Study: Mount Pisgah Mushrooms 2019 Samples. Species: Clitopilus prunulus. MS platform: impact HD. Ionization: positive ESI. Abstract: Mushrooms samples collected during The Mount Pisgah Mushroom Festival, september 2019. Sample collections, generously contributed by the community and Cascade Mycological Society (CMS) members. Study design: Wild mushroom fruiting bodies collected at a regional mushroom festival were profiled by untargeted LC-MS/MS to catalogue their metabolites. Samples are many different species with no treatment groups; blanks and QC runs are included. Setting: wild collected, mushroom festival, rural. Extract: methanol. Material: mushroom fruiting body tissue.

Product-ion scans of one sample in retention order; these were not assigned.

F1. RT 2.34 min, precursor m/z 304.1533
72.0488 (103), 84.0504 (47), 86.0664 (133), 129.0766 (53), 130.0401 (69), 132.0560 (117), 144.0574 (117), 146.0365 (349), 157.1108 (49), 159.0693 (256), 170.0390 (65), 188.0508 (999), 189.0539 (95), 205.0784 (91)

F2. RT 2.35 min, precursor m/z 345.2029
72.0487 (250), 86.0665 (806), 110.0441 (221), 126.0297 (243), 127.0611 (274), 129.0770 (277), 141.0782 (246), 142.0618 (350), 152.0481 (319), 169.0762 (275), 183.0923 (245), 187.0872 (999), 198.0574 (229), 201.1051 (296)

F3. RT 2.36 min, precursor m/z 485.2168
86.0664 (257), 110.0438 (205), 133.0358 (415), 136.0510 (245), 146.0364 (218), 162.0332 (182), 172.0548 (181), 174.0341 (337), 216.0479 (510), 233.0757 (999), 235.1028 (207), 332.1507 (199), 382.2197 (251), 442.2536 (213)

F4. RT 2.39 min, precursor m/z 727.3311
86.0664 (74), 133.0360 (132), 136.0516 (155), 207.0953 (145), 216.0484 (197), 233.0760 (999), 234.0798 (156), 246.1297 (111), 332.1505 (537), 333.1542 (98), 611.2858 (76), 611.7886 (62), 725.3499 (79), 727.3312 (342)

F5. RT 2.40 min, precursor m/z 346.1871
72.0488 (230), 84.0507 (112), 86.0664 (437), 120.0546 (123), 127.0606 (239), 129.0769 (183), 132.0765 (119), 141.0782 (206), 142.0624 (328), 166.0645 (204), 169.0760 (255), 187.0878 (999), 201.1049 (218), 212.0740 (250)

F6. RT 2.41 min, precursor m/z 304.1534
72.0487 (122), 118.0386 (46), 130.0401 (66), 132.0560 (130), 144.0571 (159), 146.0367 (388), 159.0695 (336), 170.0388 (101), 188.0508 (999), 189.0539 (100), 205.0785 (90), 288.1473 (40)

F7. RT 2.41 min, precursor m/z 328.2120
70.0327 (627), 86.0663 (318), 100.0473 (245), 116.0438 (210), 118.0598 (542), 129.0769 (206), 136.0513 (596), 143.0034 (273), 166.0216 (443), 169.1119 (999), 183.1291 (284), 201.0741 (293), 202.0820 (579), 215.1208 (220)

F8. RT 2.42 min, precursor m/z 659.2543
118.0602 (87), 143.0032 (107), 476.1747 (101), 480.1690 (158), 494.1854 (866), 495.1885 (244), 496.1847 (93), 498.1806 (319), 512.1964 (999), 513.1991 (274), 514.1968 (119), 542.1716 (82), 553.2595 (106), 659.2545 (98)

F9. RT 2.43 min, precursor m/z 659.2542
116.0436 (105), 118.0603 (122), 143.0032 (154), 476.1730 (111), 479.1607 (98), 480.1684 (177), 494.1853 (988), 495.1880 (292), 496.1857 (102), 498.1812 (362), 512.1958 (999), 513.1989 (318), 514.1945 (125), 553.2600 (102)

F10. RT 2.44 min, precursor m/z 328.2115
70.0328 (459), 72.0481 (131), 86.0663 (308), 91.0249 (113), 104.0789 (122), 110.0441 (119), 119.0228 (118), 120.0543 (148), 129.0771 (154), 136.0513 (723), 169.1121 (999), 183.1288 (120), 197.1093 (118), 215.1212 (204)

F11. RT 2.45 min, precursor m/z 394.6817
86.0662 (417), 110.0442 (175), 116.0440 (429), 120.0546 (274), 136.0510 (999), 156.0539 (381), 183.1289 (440), 185.1445 (263), 188.0508 (562), 195.0937 (193), 201.1041 (242), 235.1030 (172), 249.1443 (451), 253.1142 (237)

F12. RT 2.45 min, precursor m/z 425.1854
86.0663 (147), 110.0437 (275), 116.0439 (316), 120.0543 (238), 136.0508 (175), 156.0544 (191), 198.0723 (197), 246.0973 (181), 263.1242 (163), 264.1087 (999), 265.1124 (168), 341.1393 (661), 380.2100 (321), 389.1629 (554)
